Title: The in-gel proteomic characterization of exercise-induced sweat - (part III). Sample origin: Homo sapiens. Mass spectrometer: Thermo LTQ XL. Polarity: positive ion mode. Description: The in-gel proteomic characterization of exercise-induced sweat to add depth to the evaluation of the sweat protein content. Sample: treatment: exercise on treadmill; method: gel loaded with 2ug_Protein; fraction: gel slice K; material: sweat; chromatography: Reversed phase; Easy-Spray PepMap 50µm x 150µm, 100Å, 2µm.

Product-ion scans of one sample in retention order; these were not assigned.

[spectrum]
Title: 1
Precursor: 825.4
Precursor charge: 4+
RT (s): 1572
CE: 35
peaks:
1387.5 / 386 | 1281.8 / 265 | 1280.9 / 765 | 1209.9 / 518 | 1181.0 / 431 | 1166.6 / 410 | 1131.7 / 720 | 1130.9 / 3435 | 1128.7 / 279 | 1121.9 / 339 |
1025.3 / 2600 | 1019.3 / 400 | 1001.6 / 1189 | 999.5 / 380 | 980.2 / 346 | 978.0 / 1770 | 971.9 / 307 | 949.4 / 466 | 948.8 / 1394 | 929.9 / 3755 |
925.3 / 10000 | 924.6 / 1102 | 923.7 / 480 | 919.3 / 1052 | 917.8 / 346 | 814.5 / 336 | 808.4 / 446 | 807.5 / 815 | 788.1 / 272 | 787.5 / 278 |
527.3 / 423 | 514.5 / 1062 | 513.4 / 4875 | 509.3 / 581 | 438.3 / 476 | 298.2 / 511

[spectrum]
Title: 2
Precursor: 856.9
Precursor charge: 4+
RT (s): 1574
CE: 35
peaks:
1318.1 / 101 | 1169.8 / 137 | 1134.5 / 158 | 1105.0 / 129 | 1090.3 / 152 | 1055.3 / 471 | 1054.6 / 240 | 1050.1 / 1220 | 1017.6 / 177 | 974.8 / 694 |
974.2 / 194 | 972.3 / 141 | 971.7 / 277 | 951.0 / 1353 | 950.3 / 217 | 927.3 / 2070 | 898.2 / 1092 | 892.2 / 108 | 879.2 / 615 | 874.6 / 1787 |
806.5 / 115 | 805.4 / 562 | 794.2 / 125 | 789.6 / 137 | 787.8 / 10000 | 783.3 / 630 | 736.9 / 212 | 734.3 / 171 | 647.3 / 294 | 576.2 / 135 |
514.4 / 161 | 513.4 / 925

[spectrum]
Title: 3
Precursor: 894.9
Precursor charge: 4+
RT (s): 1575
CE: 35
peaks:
1393.9 / 172 | 1245.4 / 109 | 1209.9 / 290 | 1131.3 / 683 | 1130.5 / 611 | 1100.7 / 1388 | 1068.2 / 181 | 1025.3 / 891 | 1022.8 / 260 | 1022.2 / 167 |
1002.1 / 343 | 1001.5 / 1057 | 995.5 / 120 | 977.9 / 2335 | 972.0 / 106 | 948.9 / 1187 | 929.9 / 1082 | 926.1 / 138 | 925.2 / 5283 | 923.7 / 105 |
919.4 / 202 | 874.0 / 108 | 862.0 / 248 | 861.3 / 117 | 844.9 / 143 | 825.8 / 10000 | 821.5 / 505 | 806.5 / 235 | 805.5 / 661 | 792.7 / 196 |
787.5 / 315 | 734.4 / 169 | 647.3 / 281 | 576.4 / 142 | 514.5 / 174 | 513.4 / 1105

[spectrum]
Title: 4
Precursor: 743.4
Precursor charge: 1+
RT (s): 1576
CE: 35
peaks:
726.5 / 1508 | 725.5 / 10000 | 713.5 / 1116 | 708.5 / 495 | 707.5 / 547 | 701.6 / 245 | 699.5 / 5273 | 681.5 / 785 | 664.6 / 645 | 654.6 / 267 |
571.5 / 458 | 472.3 / 797 | 454.3 / 1265 | 444.4 / 190 | 436.3 / 1661 | 434.2 / 185 | 427.5 / 218 | 426.4 / 385 | 409.3 / 293 | 408.2 / 392 |
385.4 / 642 | 383.0 / 219 | 368.3 / 336 | 365.1 / 186 | 359.2 / 200 | 355.3 / 372 | 341.2 / 426 | 337.1 / 1243 | 326.3 / 289 | 323.3 / 179 |
320.2 / 2097 | 274.2 / 174 | 272.3 / 1138 | 271.6 / 187 | 255.2 / 2308 | 254.4 / 528

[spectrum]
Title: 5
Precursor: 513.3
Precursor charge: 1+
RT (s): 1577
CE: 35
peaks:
503.6 / 522 | 496.4 / 10000 | 495.6 / 7124 | 494.7 / 1569 | 479.5 / 2274 | 478.5 / 984 | 477.3 / 356 | 468.4 / 444 | 467.3 / 325 | 461.5 / 485 |
453.3 / 3635 | 451.3 / 780 | 435.3 / 522 | 416.3 / 967 | 406.1 / 311 | 399.4 / 511 | 381.3 / 704 | 366.2 / 336 | 359.4 / 371 | 357.2 / 417 |
356.3 / 1620 | 339.2 / 4241 | 338.4 / 1071 | 326.3 / 738 | 321.1 / 361 | 311.2 / 3870 | 268.1 / 4023 | 255.3 / 654 | 246.1 / 447 | 239.8 / 355 |
226.2 / 360 | 186.2 / 501 | 175.0 / 3386 | 158.1 / 362 | 157.1 / 315 | 155.0 / 1034

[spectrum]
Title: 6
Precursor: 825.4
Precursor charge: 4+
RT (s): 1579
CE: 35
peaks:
1280.9 / 883 | 1209.7 / 363 | 1180.9 / 356 | 1166.1 / 420 | 1131.3 / 2271 | 1130.5 / 1704 | 1122.0 / 401 | 1025.5 / 2646 | 1019.6 / 474 | 1001.8 / 809 |
1001.1 / 559 | 980.5 / 430 | 978.4 / 716 | 977.7 / 1282 | 949.2 / 1072 | 930.4 / 1183 | 929.7 / 2435 | 925.3 / 10000 | 924.7 / 628 | 924.0 / 700 |
919.5 / 891 | 917.9 / 402 | 885.7 / 547 | 881.3 / 362 | 814.6 / 447 | 808.6 / 529 | 807.6 / 1320 | 793.0 / 891 | 792.3 / 1453 | 787.8 / 774 |
767.3 / 450 | 527.3 / 428 | 514.4 / 1122 | 513.4 / 4473 | 509.3 / 572 | 298.1 / 600

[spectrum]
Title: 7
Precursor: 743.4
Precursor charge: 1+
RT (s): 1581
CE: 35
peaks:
726.6 / 1477 | 725.6 / 10000 | 724.4 / 219 | 713.5 / 1125 | 708.6 / 483 | 707.6 / 578 | 701.6 / 214 | 699.5 / 5889 | 681.5 / 574 | 664.5 / 646 |
654.6 / 265 | 571.5 / 618 | 472.4 / 696 | 455.3 / 228 | 454.3 / 1225 | 444.4 / 281 | 436.1 / 1650 | 434.3 / 190 | 427.3 / 213 | 426.3 / 397 |
409.3 / 254 | 408.2 / 360 | 391.2 / 318 | 385.3 / 587 | 383.2 / 191 | 368.3 / 384 | 359.3 / 241 | 355.4 / 234 | 341.2 / 527 | 337.1 / 1646 |
326.3 / 304 | 320.1 / 1868 | 292.1 / 200 | 272.2 / 1300 | 255.2 / 2234 | 254.1 / 330

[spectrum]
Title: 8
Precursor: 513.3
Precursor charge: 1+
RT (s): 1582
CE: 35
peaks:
503.6 / 244 | 496.3 / 10000 | 495.4 / 5200 | 494.6 / 928 | 479.3 / 1949 | 478.3 / 704 | 469.2 / 312 | 468.3 / 286 | 467.4 / 254 | 461.4 / 309 |
453.3 / 2747 | 451.4 / 637 | 450.3 / 262 | 435.3 / 362 | 416.4 / 708 | 408.3 / 281 | 406.2 / 238 | 399.3 / 493 | 381.4 / 388 | 366.3 / 371 |
359.3 / 415 | 357.3 / 334 | 356.2 / 1293 | 342.3 / 287 | 339.3 / 3403 | 338.5 / 890 | 326.4 / 631 | 311.2 / 3459 | 268.1 / 3391 | 255.1 / 702 |
240.1 / 314 | 226.1 / 304 | 186.1 / 381 | 175.1 / 2878 | 157.1 / 372 | 155.1 / 841

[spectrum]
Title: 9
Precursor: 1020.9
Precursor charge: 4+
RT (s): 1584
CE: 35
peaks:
1456.9 / 709 | 1311.4 / 417 | 1264.2 / 3347 | 1248.7 / 397 | 1248.0 / 1166 | 1210.8 / 540 | 1210.2 / 3530 | 1194.4 / 393 | 1190.5 / 419 | 1171.5 / 354 |
1155.6 / 407 | 1142.6 / 10000 | 1117.4 / 393 | 1077.4 / 369 | 1050.1 / 751 | 1003.6 / 375 | 996.4 / 419 | 979.2 / 478 | 977.0 / 1436 | 951.7 / 505 |
950.9 / 537 | 948.5 / 4341 | 936.6 / 2690 | 907.9 / 3772 | 896.1 / 776 | 882.1 / 339 | 879.1 / 1175 | 874.2 / 632 | 866.9 / 471 | 863.4 / 734 |
862.8 / 352 | 857.2 / 429 | 838.4 / 819 | 793.3 / 815 | 787.7 / 443 | 513.4 / 1392

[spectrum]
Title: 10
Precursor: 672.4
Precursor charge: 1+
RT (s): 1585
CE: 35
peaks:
662.6 / 272 | 657.2 / 412 | 655.7 / 1699 | 654.6 / 3733 | 653.7 / 562 | 642.5 / 754 | 638.6 / 238 | 637.5 / 581 | 636.5 / 268 | 630.4 / 257 |
628.5 / 10000 | 626.8 / 161 | 619.5 / 387 | 612.3 / 119 | 611.4 / 300 | 610.4 / 470 | 600.4 / 137 | 594.3 / 132 | 593.5 / 575 | 583.8 / 133 |
571.5 / 293 | 495.1 / 116 | 472.4 / 599 | 455.5 / 221 | 454.4 / 490 | 437.3 / 133 | 385.4 / 284 | 383.1 / 391 | 368.1 / 424 | 338.3 / 133 |
288.3 / 344 | 272.2 / 1295 | 270.2 / 834 | 255.1 / 3835 | 212.2 / 488 | 201.0 / 115

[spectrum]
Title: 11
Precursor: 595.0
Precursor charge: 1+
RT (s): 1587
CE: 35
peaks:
585.5 / 784 | 578.2 / 4248 | 577.1 / 3611 | 576.2 / 1173 | 575.1 / 472 | 574.2 / 431 | 564.2 / 405 | 561.0 / 942 | 559.1 / 707 | 550.6 / 363 |
549.0 / 338 | 545.4 / 341 | 536.2 / 350 | 513.2 / 549 | 504.5 / 385 | 488.2 / 876 | 486.2 / 542 | 481.2 / 557 | 479.9 / 314 | 475.1 / 4575 |
473.2 / 449 | 472.1 / 1971 | 459.1 / 329 | 443.2 / 296 | 419.3 / 715 | 418.1 / 10000 | 386.2 / 1985 | 385.3 / 308 | 384.1 / 523 | 352.1 / 4675 |
320.0 / 352 | 266.1 / 6924 | 265.1 / 1538 | 234.1 / 311 | 232.1 / 1742 | 200.1 / 585

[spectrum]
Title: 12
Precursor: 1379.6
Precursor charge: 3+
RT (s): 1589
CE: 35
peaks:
1813.1 / 173 | 1773.5 / 194 | 1772.8 / 320 | 1685.0 / 103 | 1603.9 / 147 | 1457.1 / 114 | 1353.2 / 10000 | 1347.3 / 171 | 1294.6 / 2357 | 1287.4 / 129 |
1260.6 / 382 | 1240.5 / 2939 | 1201.9 / 156 | 1186.6 / 1163 | 1147.9 / 151 | 1142.5 / 734 | 513.4 / 239

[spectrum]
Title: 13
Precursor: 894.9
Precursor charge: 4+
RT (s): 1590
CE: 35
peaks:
1209.9 / 227 | 1166.8 / 134 | 1131.3 / 613 | 1130.5 / 439 | 1100.7 / 1443 | 1068.5 / 152 | 1025.4 / 1027 | 1022.6 / 408 | 1001.6 / 1368 | 1001.0 / 247 |
995.8 / 147 | 978.1 / 1552 | 977.5 / 801 | 971.8 / 148 | 948.9 / 1288 | 929.9 / 875 | 925.2 / 5190 | 923.9 / 194 | 919.3 / 186 | 880.9 / 166 |
862.1 / 349 | 861.2 / 393 | 825.8 / 10000 | 825.0 / 503 | 821.4 / 685 | 806.5 / 205 | 805.5 / 739 | 792.7 / 272 | 791.8 / 306 | 788.1 / 183 |
787.5 / 245 | 734.4 / 199 | 647.4 / 323 | 576.3 / 137 | 514.4 / 240 | 513.4 / 1133

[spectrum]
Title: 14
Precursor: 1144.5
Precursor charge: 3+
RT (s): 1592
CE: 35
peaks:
1464.6 / 828 | 1460.8 / 2979 | 1460.2 / 3787 | 1459.1 / 1744 | 1451.3 / 885 | 1429.4 / 562 | 1428.6 / 928 | 1393.6 / 2432 | 1392.8 / 843 | 1350.4 / 1223 |
1349.8 / 1296 | 1321.9 / 613 | 1321.2 / 1584 | 1320.0 / 1315 | 1314.5 / 10000 | 1313.5 / 1995 | 1312.7 / 1028 | 1311.5 / 589 | 1309.7 / 566 | 1306.3 / 564 |
1265.5 / 790 | 1126.7 / 1245 | 1112.2 / 866 | 1108.4 / 2025 | 1096.0 / 620 | 1052.2 / 8091 | 1051.4 / 3733 | 1045.9 / 1162 | 1040.1 / 476 | 976.3 / 560 |
807.6 / 571 | 806.4 / 625 | 805.4 / 1300 | 787.4 / 565 | 514.4 / 959 | 513.4 / 5898

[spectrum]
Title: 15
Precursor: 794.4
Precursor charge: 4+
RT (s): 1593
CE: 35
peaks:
1205.0 / 1992 | 1134.0 / 781 | 1104.7 / 800 | 1090.3 / 845 | 1068.9 / 1742 | 1055.0 / 3770 | 983.9 / 1912 | 974.6 / 4927 | 973.9 / 501 | 968.8 / 549 |
960.4 / 729 | 951.0 / 2137 | 936.4 / 976 | 927.2 / 2418 | 907.6 / 1235 | 904.1 / 567 | 898.1 / 1473 | 888.5 / 6450 | 887.8 / 496 | 883.9 / 5366 |
883.0 / 1412 | 882.1 / 638 | 878.1 / 630 | 874.5 / 10000 | 868.6 / 1143 | 843.4 / 587 | 842.4 / 566 | 814.5 / 747 | 776.4 / 483 | 773.2 / 543 |
737.0 / 712 | 555.4 / 494 | 537.3 / 715 | 514.4 / 1620 | 513.5 / 8721 | 466.1 / 637

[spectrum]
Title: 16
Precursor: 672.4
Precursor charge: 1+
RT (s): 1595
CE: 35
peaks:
662.9 / 203 | 657.4 / 326 | 655.5 / 2042 | 654.5 / 3259 | 653.8 / 744 | 642.7 / 673 | 638.5 / 205 | 637.5 / 703 | 636.4 / 275 | 630.5 / 165 |
628.5 / 10000 | 626.4 / 213 | 619.6 / 357 | 611.5 / 257 | 610.5 / 558 | 602.5 / 154 | 598.4 / 161 | 593.6 / 720 | 592.9 / 240 | 571.5 / 415 |
557.7 / 247 | 472.4 / 726 | 455.4 / 293 | 454.4 / 457 | 437.4 / 198 | 385.3 / 453 | 383.2 / 459 | 368.4 / 427 | 355.2 / 223 | 338.3 / 208 |
288.2 / 293 | 272.3 / 1144 | 270.1 / 626 | 255.3 / 2893 | 254.7 / 1166 | 212.2 / 434

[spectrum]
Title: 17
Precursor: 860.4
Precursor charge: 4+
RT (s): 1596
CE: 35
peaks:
1176.4 / 127 | 1141.0 / 136 | 1061.9 / 521 | 1054.9 / 1415 | 1054.2 / 282 | 1053.5 / 131 | 1022.1 / 131 | 979.4 / 553 | 978.7 / 157 | 976.6 / 372 |
974.8 / 383 | 955.6 / 1368 | 950.9 / 619 | 931.9 / 1681 | 927.2 / 771 | 902.9 / 1242 | 898.1 / 452 | 883.9 / 856 | 879.3 / 1846 | 878.2 / 142 |
874.7 / 291 | 820.2 / 148 | 819.3 / 172 | 814.6 / 157 | 806.5 / 171 | 805.5 / 516 | 792.1 / 390 | 791.4 / 10000 | 790.7 / 1594 | 787.2 / 784 |
786.3 / 151 | 734.4 / 145 | 647.4 / 298 | 576.4 / 151 | 514.4 / 216 | 513.4 / 1110

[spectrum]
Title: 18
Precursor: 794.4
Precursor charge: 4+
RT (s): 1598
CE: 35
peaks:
1218.9 / 522 | 1205.5 / 413 | 1204.7 / 462 | 1104.8 / 537 | 1069.3 / 1440 | 1068.5 / 974 | 1055.4 / 920 | 1054.6 / 863 | 1027.3 / 435 | 984.5 / 1130 |
983.8 / 1990 | 975.4 / 373 | 974.7 / 1698 | 960.3 / 1169 | 950.7 / 402 | 936.7 / 1975 | 927.3 / 876 | 907.8 / 1197 | 898.0 / 467 | 888.7 / 3845 |
888.0 / 593 | 884.0 / 10000 | 882.4 / 590 | 878.5 / 640 | 877.7 / 392 | 875.1 / 1116 | 874.4 / 2874 | 868.7 / 551 | 851.6 / 400 | 843.5 / 519 |
746.5 / 609 | 514.4 / 1201 | 513.4 / 5405 | 509.3 / 475 | 438.2 / 479 | 298.2 / 513

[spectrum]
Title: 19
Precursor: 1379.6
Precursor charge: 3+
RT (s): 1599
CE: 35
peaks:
1813.1 / 160 | 1773.1 / 522 | 1604.4 / 124 | 1603.8 / 127 | 1353.9 / 139 | 1353.2 / 10000 | 1347.3 / 102 | 1294.5 / 2306 | 1287.2 / 152 | 1260.5 / 366 |
1251.7 / 141 | 1240.5 / 3479 | 1234.7 / 118 | 1186.7 / 1278 | 1147.7 / 172 | 1142.5 / 1113 | 513.4 / 191

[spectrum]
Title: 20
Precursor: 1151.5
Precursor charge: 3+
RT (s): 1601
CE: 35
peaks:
1475.0 / 551 | 1471.4 / 5259 | 1470.7 / 4856 | 1469.6 / 883 | 1462.6 / 479 | 1461.6 / 693 | 1439.7 / 860 | 1404.5 / 922 | 1403.7 / 1240 | 1360.5 / 1121 |
1346.5 / 518 | 1331.9 / 4233 | 1325.1 / 7964 | 1324.3 / 1165 | 1323.1 / 883 | 1318.3 / 540 | 1317.0 / 515 | 1316.0 / 569 | 1311.4 / 1606 | 1310.7 / 1243 |
1276.3 / 367 | 1134.3 / 443 | 1133.1 / 423 | 1119.3 / 465 | 1118.6 / 406 | 1060.1 / 454 | 1059.3 / 10000 | 1058.5 / 3542 | 1053.8 / 449 | 1053.1 / 1530 |
1052.3 / 948 | 1046.3 / 363 | 983.6 / 454 | 805.5 / 932 | 514.4 / 646 | 513.4 / 4663

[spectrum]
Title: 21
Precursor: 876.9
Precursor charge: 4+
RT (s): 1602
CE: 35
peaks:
1094.8 / 397 | 1077.1 / 592 | 1076.5 / 1443 | 1075.5 / 504 | 1056.7 / 726 | 1050.8 / 285 | 1046.1 / 480 | 1001.6 / 681 | 1000.8 / 424 | 998.8 / 879 |
997.8 / 463 | 977.3 / 1198 | 953.8 / 1593 | 925.0 / 691 | 921.0 / 400 | 905.8 / 1137 | 901.2 / 2053 | 900.2 / 474 | 864.8 / 279 | 862.8 / 591 |
859.5 / 922 | 858.6 / 559 | 852.6 / 440 | 814.6 / 429 | 807.8 / 10000 | 806.9 / 1564 | 805.4 / 905 | 803.6 / 787 | 802.7 / 887 | 792.6 / 360 |
787.8 / 280 | 783.4 / 1150 | 782.0 / 357 | 778.7 / 364 | 647.2 / 308 | 513.4 / 2211

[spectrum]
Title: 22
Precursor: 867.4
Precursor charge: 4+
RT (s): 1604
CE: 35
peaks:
1076.4 / 193 | 1075.6 / 185 | 1064.6 / 223 | 1063.9 / 1148 | 1061.8 / 141 | 1031.7 / 187 | 988.6 / 489 | 985.7 / 273 | 979.8 / 152 | 979.2 / 364 |
965.4 / 200 | 964.7 / 622 | 955.5 / 660 | 941.2 / 1171 | 932.3 / 218 | 931.7 / 772 | 912.2 / 782 | 902.9 / 496 | 893.2 / 562 | 888.5 / 1803 |
879.2 / 296 | 849.6 / 204 | 833.5 / 143 | 827.0 / 136 | 815.4 / 120 | 805.4 / 375 | 800.2 / 125 | 798.3 / 10000 | 793.8 / 594 | 791.3 / 119 |
787.3 / 122 | 751.0 / 115 | 675.3 / 119 | 647.4 / 173 | 514.4 / 185 | 513.3 / 899

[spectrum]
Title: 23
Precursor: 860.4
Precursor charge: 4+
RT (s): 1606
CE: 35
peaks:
1140.9 / 142 | 1062.7 / 116 | 1061.9 / 448 | 1054.9 / 1252 | 1054.1 / 400 | 1022.1 / 146 | 979.4 / 499 | 978.8 / 162 | 976.7 / 351 | 975.1 / 171 |
974.4 / 296 | 955.6 / 1160 | 951.0 / 712 | 931.9 / 1432 | 927.3 / 684 | 903.0 / 984 | 898.3 / 484 | 883.9 / 704 | 879.2 / 1710 | 874.4 / 306 |
846.9 / 134 | 843.4 / 167 | 820.3 / 150 | 819.5 / 159 | 805.4 / 484 | 791.4 / 10000 | 790.5 / 765 | 788.2 / 142 | 787.6 / 355 | 786.8 / 592 |
741.8 / 120 | 734.5 / 164 | 647.4 / 251 | 576.4 / 141 | 514.5 / 178 | 513.5 / 958

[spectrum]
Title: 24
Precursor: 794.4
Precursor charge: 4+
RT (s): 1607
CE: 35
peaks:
1325.6 / 786 | 1219.0 / 1316 | 1204.7 / 1111 | 1147.9 / 1105 | 1104.3 / 916 | 1068.9 / 3213 | 1068.3 / 818 | 1060.4 / 883 | 1055.4 / 814 | 1054.6 / 1370 |
984.0 / 4692 | 983.0 / 970 | 974.6 / 3906 | 960.2 / 2148 | 950.8 / 1041 | 936.6 / 3540 | 927.2 / 983 | 907.6 / 3501 | 898.1 / 806 | 888.5 / 8262 |
884.1 / 10000 | 883.5 / 7246 | 882.4 / 1814 | 878.5 / 884 | 874.8 / 4348 | 874.2 / 2810 | 842.7 / 665 | 777.5 / 1025 | 776.3 / 1066 | 746.2 / 793 |
736.9 / 750 | 514.4 / 2343 | 513.4 / 9961 | 509.3 / 981 | 438.2 / 775 | 298.2 / 710

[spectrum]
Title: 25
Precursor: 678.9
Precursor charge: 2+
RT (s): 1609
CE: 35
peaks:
1210.7 / 2341 | 1128.7 / 2844 | 1127.8 / 5908 | 1029.6 / 2883 | 1028.6 / 8418 | 1010.7 / 1146 | 930.8 / 2517 | 929.7 / 10000 | 911.5 / 1865 | 859.7 / 2559 |
858.6 / 9780 | 840.6 / 1511 | 801.5 / 911 | 756.0 / 1036 | 700.5 / 897 | 670.5 / 975 | 669.8 / 1284 | 662.2 / 3140 | 661.3 / 6138 | 660.3 / 1105 |
659.1 / 1364 | 643.0 / 1126 | 635.1 / 887 | 615.4 / 859 | 606.6 / 1174 | 586.3 / 916 | 576.3 / 1087 | 564.6 / 1357 | 499.3 / 3574 | 481.5 / 944 |
468.2 / 1993 | 464.4 / 1125 | 428.2 / 2505 | 400.2 / 1287 | 329.2 / 2820 | 230.0 / 2747

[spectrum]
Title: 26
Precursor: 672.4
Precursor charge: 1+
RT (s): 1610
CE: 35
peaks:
662.8 / 343 | 660.5 / 4326 | 655.6 / 1621 | 654.5 / 4238 | 653.7 / 1049 | 651.0 / 261 | 647.5 / 588 | 645.3 / 450 | 642.5 / 966 | 638.7 / 274 |
637.6 / 640 | 636.5 / 404 | 635.6 / 338 | 628.6 / 10000 | 619.5 / 286 | 611.4 / 335 | 610.5 / 487 | 605.2 / 374 | 599.0 / 578 | 593.4 / 596 |
590.0 / 541 | 581.4 / 762 | 575.6 / 347 | 571.5 / 214 | 542.6 / 247 | 480.4 / 247 | 472.5 / 771 | 455.5 / 309 | 454.4 / 206 | 385.4 / 543 |
383.1 / 505 | 368.3 / 402 | 272.2 / 1154 | 270.1 / 634 | 255.1 / 3123 | 212.2 / 497

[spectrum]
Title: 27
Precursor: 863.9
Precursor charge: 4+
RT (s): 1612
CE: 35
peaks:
1147.8 / 155 | 1068.8 / 479 | 1059.2 / 1334 | 1057.5 / 166 | 1026.8 / 221 | 983.8 / 607 | 981.2 / 310 | 974.5 / 461 | 960.4 / 550 | 959.8 / 419 |
950.7 / 613 | 936.4 / 1171 | 934.6 / 145 | 927.4 / 355 | 926.8 / 387 | 907.4 / 798 | 905.9 / 137 | 898.0 / 502 | 888.4 / 897 | 883.8 / 1522 |
883.2 / 267 | 882.3 / 299 | 874.6 / 230 | 846.5 / 249 | 833.5 / 215 | 805.5 / 416 | 803.3 / 158 | 795.7 / 259 | 794.7 / 10000 | 793.4 / 1087 |
790.3 / 678 | 787.5 / 197 | 750.5 / 137 | 647.3 / 233 | 514.5 / 170 | 513.5 / 1054

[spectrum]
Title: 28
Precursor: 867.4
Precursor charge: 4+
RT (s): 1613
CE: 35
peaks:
1075.7 / 388 | 1075.1 / 223 | 1063.9 / 1486 | 1031.6 / 300 | 988.6 / 512 | 979.3 / 511 | 964.8 / 1313 | 955.4 / 464 | 941.2 / 1426 | 931.8 / 679 |
912.2 / 894 | 902.8 / 396 | 893.3 / 560 | 892.6 / 485 | 888.5 / 2356 | 886.8 / 281 | 879.1 / 221 | 849.9 / 335 | 849.0 / 547 | 831.4 / 209 |
827.1 / 240 | 823.6 / 323 | 822.7 / 622 | 822.0 / 211 | 806.5 / 210 | 805.4 / 609 | 798.3 / 10000 | 797.3 / 936 | 793.8 / 819 | 791.1 / 288 |
787.4 / 250 | 751.1 / 191 | 734.5 / 191 | 647.3 / 222 | 514.5 / 260 | 513.4 / 1255

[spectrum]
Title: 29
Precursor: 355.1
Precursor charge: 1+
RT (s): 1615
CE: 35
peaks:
339.2 / 458 | 338.2 / 223 | 337.2 / 654 | 336.4 / 204 | 311.2 / 134 | 285.0 / 1826 | 269.1 / 188 | 267.0 / 10000

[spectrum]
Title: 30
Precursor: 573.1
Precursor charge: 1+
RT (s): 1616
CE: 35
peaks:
563.4 / 382 | 556.1 / 5464 | 555.2 / 5952 | 554.3 / 4026 | 553.1 / 941 | 551.5 / 451 | 550.7 / 341 | 544.5 / 296 | 542.4 / 656 | 538.2 / 676 |
537.3 / 444 | 536.5 / 753 | 530.2 / 317 | 529.2 / 444 | 528.4 / 399 | 527.1 / 632 | 524.4 / 302 | 514.5 / 409 | 475.2 / 312 | 467.0 / 837 |
459.2 / 1674 | 458.4 / 318 | 421.4 / 318 | 420.7 / 559 | 404.0 / 475 | 383.0 / 420 | 369.3 / 572 | 361.1 / 449 | 360.5 / 448 | 273.2 / 385 |
272.2 / 385 | 256.2 / 996 | 255.2 / 1093 | 213.2 / 381 | 210.1 / 10000 | 178.1 / 444

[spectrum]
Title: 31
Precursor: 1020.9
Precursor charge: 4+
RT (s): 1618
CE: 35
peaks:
1713.8 / 382 | 1639.7 / 212 | 1457.0 / 439 | 1348.8 / 203 | 1317.8 / 202 | 1264.5 / 3328 | 1211.2 / 423 | 1210.4 / 3953 | 1190.7 / 326 | 1142.7 / 10000 |
1117.6 / 539 | 1077.7 / 217 | 1050.4 / 610 | 1049.3 / 305 | 1004.0 / 576 | 1003.0 / 530 | 1000.4 / 1120 | 999.4 / 200 | 996.5 / 282 | 989.8 / 212 |
985.4 / 199 | 981.2 / 228 | 977.1 / 219 | 974.6 / 375 | 968.3 / 345 | 949.9 / 240 | 948.5 / 4204 | 942.6 / 264 | 909.0 / 325 | 908.1 / 4233 |
879.3 / 693 | 878.6 / 363 | 857.4 / 836 | 838.7 / 732 | 787.9 / 250 | 513.4 / 562

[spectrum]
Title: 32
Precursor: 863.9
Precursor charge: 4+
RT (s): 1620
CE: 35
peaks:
1134.0 / 126 | 1069.3 / 221 | 1068.6 / 207 | 1059.5 / 946 | 1058.9 / 288 | 984.1 / 471 | 981.4 / 167 | 980.7 / 143 | 974.6 / 583 | 960.3 / 791 |
959.5 / 135 | 951.2 / 440 | 950.5 / 279 | 936.6 / 1398 | 927.2 / 798 | 907.7 / 623 | 907.1 / 177 | 898.5 / 230 | 897.8 / 226 | 888.5 / 571 |
884.1 / 931 | 883.5 / 573 | 874.6 / 249 | 833.5 / 197 | 806.5 / 117 | 805.6 / 292 | 804.9 / 127 | 796.8 / 128 | 794.8 / 10000 | 790.3 / 456 |
787.6 / 198 | 734.4 / 128 | 675.4 / 137 | 647.4 / 203 | 514.4 / 189 | 513.4 / 908

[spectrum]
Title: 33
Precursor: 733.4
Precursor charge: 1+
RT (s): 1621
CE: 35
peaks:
716.6 / 5981 | 715.7 / 1984 | 714.7 / 671 | 702.8 / 142 | 698.6 / 789 | 688.5 / 187 | 686.7 / 168 | 681.3 / 152 | 635.0 / 157 | 619.6 / 303 |
618.7 / 156 | 587.5 / 383 | 570.5 / 194 | 559.3 / 183 | 490.2 / 2534 | 489.5 / 208 | 488.4 / 151 | 474.3 / 270 | 473.2 / 372 | 472.3 / 1172 |
462.3 / 1636 | 445.4 / 271 | 444.6 / 160 | 377.1 / 10000 | 360.2 / 754 | 359.2 / 1960 | 357.3 / 1598 | 343.1 / 359 | 342.2 / 1116 | 339.4 / 211 |
318.3 / 228 | 262.2 / 5298 | 245.2 / 2194 | 244.2 / 5083 | 234.1 / 465 | 226.1 / 1218

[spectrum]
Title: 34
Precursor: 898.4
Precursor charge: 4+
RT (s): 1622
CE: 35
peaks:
1137.8 / 609 | 1130.8 / 468 | 1105.5 / 1022 | 1104.7 / 828 | 1091.3 / 797 | 1090.6 / 817 | 1089.9 / 463 | 1081.9 / 409 | 1029.8 / 884 | 1025.2 / 559 |
1006.0 / 1449 | 1001.8 / 522 | 1001.1 / 451 | 982.4 / 1534 | 981.4 / 718 | 977.7 / 659 | 953.5 / 1168 | 952.4 / 604 | 948.7 / 664 | 934.3 / 691 |
930.4 / 492 | 929.7 / 3835 | 928.5 / 1494 | 925.0 / 1727 | 885.0 / 632 | 884.0 / 444 | 874.8 / 422 | 864.7 / 3721 | 829.3 / 10000 | 828.4 / 3904 |
824.6 / 818 | 819.3 / 380 | 805.6 / 803 | 795.2 / 2405 | 514.5 / 475 | 513.5 / 2644

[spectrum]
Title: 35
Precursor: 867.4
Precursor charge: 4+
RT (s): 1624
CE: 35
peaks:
1076.2 / 247 | 1075.6 / 196 | 1064.0 / 1411 | 1054.6 / 258 | 988.5 / 562 | 985.7 / 204 | 979.5 / 207 | 965.0 / 953 | 955.6 / 447 | 941.3 / 1393 |
940.5 / 177 | 931.9 / 808 | 912.7 / 176 | 912.0 / 614 | 902.8 / 253 | 893.2 / 680 | 888.6 / 1906 | 879.2 / 193 | 851.2 / 178 | 849.5 / 294 |
833.5 / 229 | 823.6 / 187 | 822.9 / 167 | 814.7 / 231 | 805.4 / 380 | 799.8 / 223 | 798.3 / 10000 | 794.8 / 251 | 793.8 / 948 | 791.3 / 437 |
788.4 / 167 | 787.4 / 181 | 675.5 / 166 | 647.5 / 191 | 514.5 / 208 | 513.4 / 1154

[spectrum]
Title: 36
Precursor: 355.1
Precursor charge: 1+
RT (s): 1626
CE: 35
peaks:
339.1 / 432 | 338.2 / 133 | 337.1 / 694 | 336.4 / 169 | 284.9 / 1903 | 269.0 / 206 | 267.0 / 10000

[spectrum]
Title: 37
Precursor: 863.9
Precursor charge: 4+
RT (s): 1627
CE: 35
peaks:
1069.3 / 285 | 1068.5 / 163 | 1059.5 / 1188 | 1058.8 / 364 | 1054.9 / 151 | 1026.9 / 175 | 984.2 / 418 | 983.6 / 278 | 981.2 / 298 | 974.6 / 480 |
960.3 / 1004 | 951.1 / 430 | 950.5 / 281 | 936.6 / 1276 | 927.4 / 575 | 926.8 / 172 | 907.5 / 754 | 898.4 / 240 | 888.5 / 720 | 883.9 / 1716 |
882.5 / 169 | 874.3 / 197 | 846.6 / 168 | 833.3 / 226 | 805.6 / 345 | 804.9 / 154 | 796.9 / 145 | 795.9 / 396 | 794.8 / 10000 | 794.1 / 886 |
790.3 / 673 | 787.6 / 205 | 647.5 / 210 | 576.4 / 132 | 514.4 / 228 | 513.4 / 925

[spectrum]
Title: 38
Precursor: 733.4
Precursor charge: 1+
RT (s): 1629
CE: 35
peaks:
716.5 / 6240 | 715.7 / 1862 | 714.7 / 424 | 712.6 / 159 | 711.3 / 138 | 698.5 / 824 | 696.6 / 139 | 689.5 / 123 | 688.8 / 120 | 681.6 / 127 |
634.7 / 134 | 619.4 / 363 | 618.6 / 193 | 587.4 / 332 | 570.5 / 123 | 490.1 / 2426 | 474.3 / 154 | 473.2 / 640 | 472.2 / 1257 | 462.2 / 1459 |
455.3 / 176 | 445.3 / 448 | 444.4 / 196 | 377.2 / 10000 | 360.2 / 690 | 359.2 / 1931 | 357.3 / 1781 | 343.2 / 159 | 342.1 / 1046 | 339.3 / 122 |
318.2 / 406 | 262.1 / 4951 | 245.2 / 2224 | 244.2 / 4795 | 234.1 / 563 | 226.2 / 1000

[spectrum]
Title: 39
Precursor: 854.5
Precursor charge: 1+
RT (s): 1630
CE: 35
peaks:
839.1 / 373 | 837.5 / 673 | 836.5 / 2744 | 835.6 / 1997 | 818.4 / 410 | 807.8 / 544 | 797.9 / 815 | 784.9 / 541 | 784.1 / 2484 | 779.6 / 507 |
775.0 / 375 | 761.3 / 405 | 739.5 / 408 | 708.5 / 393 | 651.4 / 2042 | 614.5 / 7378 | 596.5 / 674 | 586.5 / 825 | 538.3 / 3914 | 537.7 / 477 |
520.2 / 10000 | 513.5 / 616 | 510.4 / 1145 | 492.2 / 4399 | 468.4 / 900 | 450.3 / 432 | 430.4 / 406 | 425.2 / 1080 | 411.2 / 511 | 407.1 / 2754 |
383.2 / 609 | 338.1 / 711 | 317.3 / 2423 | 280.2 / 504 | 270.2 / 563 | 252.3 / 455

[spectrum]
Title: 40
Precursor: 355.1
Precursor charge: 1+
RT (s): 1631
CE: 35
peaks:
339.2 / 435 | 338.4 / 126 | 337.1 / 652 | 336.4 / 218 | 285.0 / 1707 | 269.0 / 204 | 267.1 / 10000
